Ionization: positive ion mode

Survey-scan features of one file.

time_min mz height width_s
3.68 888.872 4.8e3 2
3.68 714.795 4.6e3 2
3.68 632.062 4.2e3 2
3.68 896.661 4.0e3 2
3.68 900.059 3.7e3 2
3.69 257.975 4.2e3 3
3.69 714.594 3.7e3 2
3.69 868.230 3.6e3 3
3.70 758.577 3.9e3 2
3.71 726.646 9.9e3 2
3.71 726.393 6.5e3 3
3.72 761.593 3.9e3 4
3.72 815.234 1.2e4 3
3.73 814.837 2.7e4 2
3.73 814.639 2.6e4 2
3.73 815.036 2.3e4 2
3.73 814.438 1.1e4 2
3.73 822.430 6.9e3 2
3.73 822.224 5.7e3 2
3.73 822.629 5.6e3 2
3.73 685.524 5.2e3 2
3.73 177.951 5.1e3 19
3.73 819.442 5.1e3 2
3.73 591.312 4.0e3 4
3.73 822.823 3.8e3 2
3.73 685.360 4.3e3 2
3.74 337.227 1.1e4 2
3.75 589.303 8.8e3 2
3.75 177.955 4.8e3 3
3.75 126.994 4.6e3 3
3.75 236.999 5.7e3 10
3.75 891.234 4.8e3 2
3.75 891.039 4.5e3 2
3.75 742.703 4.4e3 2
3.75 742.875 4.0e3 2
3.76 326.083 7.6e3 2
3.76 740.037 3.9e3 2
3.76 837.455 9.9e3 2
3.76 837.252 8.9e3 2
3.76 756.578 8.5e3 2
3.76 837.655 7.6e3 2
3.76 837.858 4.7e3 2
3.77 768.569 2.7e4 2
3.77 853.454 1.3e4 2
3.77 756.748 1.1e4 2
3.77 853.668 9.6e3 3
3.77 853.257 9.4e3 2
3.77 908.096 8.8e3 2
3.77 907.692 7.5e3 3
3.77 659.062 7.2e3 3
3.77 757.081 7.1e3 2
3.77 908.292 5.9e3 2
3.77 861.051 5.9e3 2
3.77 717.711 5.6e3 2
3.77 933.510 5.1e3 3
3.77 892.748 4.9e3 3
3.77 908.500 4.2e3 2
3.77 711.385 4.0e3 2
3.77 881.280 3.8e3 2
3.77 921.885 3.1e4 2
3.77 768.578 2.9e4 3
3.77 921.482 2.6e4 2
3.77 922.084 2.2e4 2
3.77 765.577 1.9e4 2
3.77 918.695 1.7e4 2
3.77 918.489 1.6e4 2
3.77 658.632 1.6e4 2
3.77 658.493 1.4e4 3
3.77 765.407 1.3e4 3
3.77 765.906 1.3e4 3
3.77 922.284 1.3e4 2
3.77 658.923 1.2e4 3
3.77 767.901 1.2e4 3
3.77 653.218 1.2e4 2
3.77 653.358 1.1e4 2
3.77 918.286 1.1e4 3
3.77 918.893 1.1e4 2
3.77 892.994 1.1e4 3
3.77 788.922 1.1e4 2
3.77 747.410 1.0e4 2
3.77 893.247 1.0e4 3
3.77 773.167 1.0e4 2
3.77 853.657 1.0e4 3
3.77 946.503 9.5e3 3
3.77 773.421 9.2e3 3
3.77 653.502 8.8e3 2
3.77 747.612 8.6e3 2
3.77 774.563 8.2e3 2
3.77 946.307 7.9e3 3
3.77 926.078 7.7e3 3
3.77 933.756 7.6e3 3
3.77 774.396 7.4e3 2
3.77 946.905 7.2e3 2
3.77 788.754 7.0e3 2
3.77 926.275 6.9e3 2
3.77 762.911 6.9e3 2
3.77 929.074 6.6e3 2
3.77 772.908 6.4e3 2
3.77 853.862 6.3e3 2
3.77 919.088 6.3e3 2
